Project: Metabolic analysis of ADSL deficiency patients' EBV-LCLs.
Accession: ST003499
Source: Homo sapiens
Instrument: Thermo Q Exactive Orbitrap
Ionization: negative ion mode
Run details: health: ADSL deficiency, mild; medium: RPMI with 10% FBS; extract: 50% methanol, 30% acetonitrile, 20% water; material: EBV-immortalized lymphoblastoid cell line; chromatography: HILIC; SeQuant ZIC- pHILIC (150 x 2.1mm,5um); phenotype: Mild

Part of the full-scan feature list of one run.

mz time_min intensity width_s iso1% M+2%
189.077 10.89 9.4e4 19 - -
140.986 10.89 7.2e4 19 - -
99.082 10.89 4.8e4 11 - -
78.919 10.91 1.9e5 13 - -
225.100 10.91 1.2e5 9 - -
118.051 10.91 1.2e5 9 - -
313.985 10.91 9.2e4 6 - -
140.978 10.91 7.3e4 13 - -
206.047 10.91 6.7e4 21 - -
83.036 10.91 5.8e4 10 - -
193.035 10.91 5.2e4 14 - -
192.911 10.91 5.2e4 5 - -
85.013 10.91 4.7e4 15 - -
281.003 10.91 4.6e4 14 - -
181.087 10.91 4.5e4 6 - -
116.929 10.93 4.4e5 13 - -
154.947 10.93 3.5e5 8 - -
232.925 10.93 2.8e5 6 - -
173.957 10.93 2.8e5 8 16 -
125.900 10.93 2.6e5 14 - -
235.954 10.93 2.2e5 9 - -
162.960 10.93 2.0e5 10 - -
174.955 10.93 1.9e5 8 - -
126.905 10.93 1.4e5 20 - -
350.041 10.93 1.3e5 9 - -
195.906 10.93 1.2e5 10 - -
254.882 10.93 1.2e5 6 - -
272.883 10.93 8.7e4 5 - -
208.935 10.93 7.5e4 6 - -
222.915 10.93 6.7e4 8 - -
114.936 10.93 6.6e4 5 - -
140.035 10.93 6.4e4 23 - -
345.029 10.93 5.6e4 7 - -
167.071 10.93 5.3e4 23 - -
122.044 10.93 4.6e4 18 - -
250.037 10.93 4.6e4 6 - -
96.977 10.95 3.8e5 30 - -
301.065 10.95 2.0e5 10 - -
228.932 10.95 1.4e5 9 - -
252.884 10.95 1.2e5 6 - -
323.048 10.95 8.0e4 6 - -
193.018 10.95 7.4e4 10 - -
372.023 10.95 7.0e4 6 - -
307.115 10.95 6.4e4 7 - -
214.071 10.95 5.8e4 14 - -
277.145 10.95 4.7e4 11 - -
139.040 10.95 4.6e4 14 - -
259.977 10.97 1.9e5 9 - -
78.959 10.97 1.4e5 5 - -
483.079 10.97 9.4e4 9 - -
169.066 10.97 7.8e4 16 - -
153.092 10.97 7.4e4 14 - -
383.973 10.97 7.1e4 6 - -
188.939 10.97 7.0e4 6 - -
112.999 10.97 5.7e4 17 - -
252.169 10.97 5.7e4 20 - -
315.058 10.97 5.4e4 30 - -
239.093 10.97 4.9e4 6 - -
125.061 10.97 4.9e4 23 - -
132.024 10.99 4.5e5 12 - -
194.005 10.99 3.1e5 11 - -
305.996 10.99 3.1e5 8 - -
331.014 10.99 1.5e5 8 - -
166.023 10.99 1.3e5 26 - -
461.097 10.99 8.8e4 8 - -
120.046 10.99 8.5e4 20 - -
244.119 10.99 6.3e4 14 - -
217.008 10.99 6.1e4 6 - -
486.034 10.99 5.5e4 5 - -
260.129 10.99 5.2e4 9 - -
105.936 11.01 5.4e5 12 - -
309.032 11.01 2.2e5 8 - -
191.056 11.01 1.9e5 71 - -
143.035 11.01 1.4e5 80 - -
442.070 11.01 1.4e5 6 - -
131.013 11.01 1.0e5 29 - -
176.817 11.01 9.5e4 6 - -
464.052 11.01 9.4e4 6 - -
205.960 11.01 7.2e4 14 - -
343.119 11.01 7.2e4 8 - -
170.090 11.01 6.3e4 46 - -
224.763 11.01 5.6e4 9 - -
99.028 11.01 5.3e4 57 - -
216.830 11.01 4.7e4 14 - -
132.015 11.03 4.4e5 6 - -
216.013 11.03 1.4e5 9 - -
71.014 11.03 1.3e5 19 - -
94.993 11.03 1.1e5 15 - -
131.989 11.03 9.0e4 12 - -
100.004 11.03 7.6e4 18 - -
174.017 11.03 6.7e4 9 - -
183.066 11.03 5.7e4 52 - -
108.046 11.03 5.6e4 8 - -
191.020 11.06 4.2e5 9 - -
175.061 11.06 4.1e5 111 8 -
133.027 11.06 3.6e5 14 - -
160.061 11.06 2.2e5 12 - -
187.988 11.06 2.0e5 11 - -
143.916 11.06 1.4e5 11 - -
131.083 11.06 1.3e5 12 - -
470.116 11.06 8.5e4 6 - -
290.988 11.06 8.3e4 14 - -
175.038 11.06 7.8e4 6 - -
187.025 11.06 7.6e4 20 - -
265.068 11.06 7.2e4 6 - -
169.986 11.06 6.5e4 6 - -
225.077 11.06 6.4e4 21 - -
180.813 11.06 6.4e4 14 - -
95.962 11.08 3.3e5 5 - -
359.061 11.08 1.4e5 11 - -
219.187 11.08 1.3e5 74 - -
492.098 11.08 8.2e4 6 - -
251.148 11.08 7.1e4 16 - -
310.994 11.08 6.5e4 16 - -
448.135 11.08 6.4e4 5 - -
337.079 11.10 4.4e5 10 15 -
281.249 11.10 1.8e5 62 - -
520.145 11.10 1.5e5 10 - -
149.061 11.10 7.1e4 15 - -
766.109 11.10 7.0e4 6 - -
132.017 11.12 1.9e5 10 - -
322.037 11.12 1.7e5 14 - -
99.056 11.12 1.5e5 87 - -
242.080 11.12 1.3e5 15 - -
177.092 11.12 1.3e5 21 - -
244.049 11.12 1.3e5 10 - -
213.017 11.12 1.2e5 9 - -
132.043 11.12 8.7e4 7 - -
218.036 11.12 8.0e4 16 - -
542.126 11.12 7.2e4 6 - -
96.973 11.12 7.1e4 6 - -
173.009 11.12 6.6e4 11 - -
371.066 11.12 5.6e4 40 - -
95.962 11.14 4.2e5 11 - -
226.049 11.14 3.5e5 12 - -
98.974 11.14 9.9e4 12 - -
166.027 11.14 9.6e4 11 - -
229.060 11.14 8.7e4 9 - -
245.056 11.14 7.8e4 11 - -
105.019 11.14 5.1e4 26 - -
461.114 11.14 4.9e4 6 - -
280.036 11.16 5.9e5 10 - -
427.126 11.16 5.0e5 10 16 -
225.065 11.16 4.4e5 12 - -
180.952 11.16 4.2e5 16 - -
125.900 11.16 3.1e5 33 - -
266.041 11.16 2.4e5 15 - -
200.069 11.16 2.3e5 11 - -
138.980 11.16 2.1e5 12 - -
548.192 11.16 1.6e5 7 - -
136.962 11.16 1.6e5 17 - -
382.551 11.16 1.3e5 17 - -
489.143 11.16 1.3e5 14 - -
328.042 11.16 1.3e5 14 - -
337.094 11.16 1.1e5 11 - -
94.993 11.16 1.1e5 11 - -
217.072 11.16 9.9e4 50 - -
158.082 11.16 9.8e4 81 - -
349.121 11.16 8.7e4 15 - -
230.018 11.16 8.3e4 15 - -
260.036 11.16 6.3e4 12 - -
238.016 11.16 6.2e4 11 - -
449.108 11.18 2.7e5 12 - -
131.035 11.18 2.6e5 18 - -
118.952 11.18 2.2e5 15 - -
365.125 11.18 1.8e5 10 - -
174.947 11.18 1.8e5 14 - -
243.099 11.18 9.2e4 14 - -
155.983 11.18 8.8e4 16 - -
278.047 11.18 5.0e4 10 - -
130.059 11.18 4.8e4 26 - -
350.024 11.20 1.3e5 13 - -
152.927 11.20 9.3e4 14 - -
244.034 11.20 8.4e4 20 - -
223.028 11.20 7.9e4 52 - -
99.020 11.20 6.6e4 38 - -
152.072 11.20 6.3e4 52 - -
332.004 11.20 6.0e4 69 - -
343.091 11.20 5.1e4 5 - -
163.061 11.22 1.6e5 76 - -
94.977 11.22 9.1e4 28 - -
171.031 11.22 7.7e4 26 - -
124.002 11.22 7.1e4 71 - -
87.020 11.22 5.8e4 78 - -
167.035 11.22 5.3e4 43 - -
99.082 11.22 4.5e4 32 - -
104.035 11.24 3.9e5 14 - -
131.046 11.24 3.3e5 14 - -
304.061 11.24 1.3e5 19 - -
471.090 11.24 1.2e5 11 - -
108.022 11.24 7.2e4 32 - -
372.006 11.24 6.7e4 16 - -
208.098 11.24 6.0e4 38 - -
174.077 11.24 5.4e4 18 - -
267.160 11.24 4.8e4 33 - -
382.101 11.26 5.5e5 10 17 -
118.051 11.26 3.0e5 16 - -
135.030 11.26 1.5e5 64 - -
240.144 11.26 1.1e5 69 - -
184.038 11.26 9.2e4 11 - -
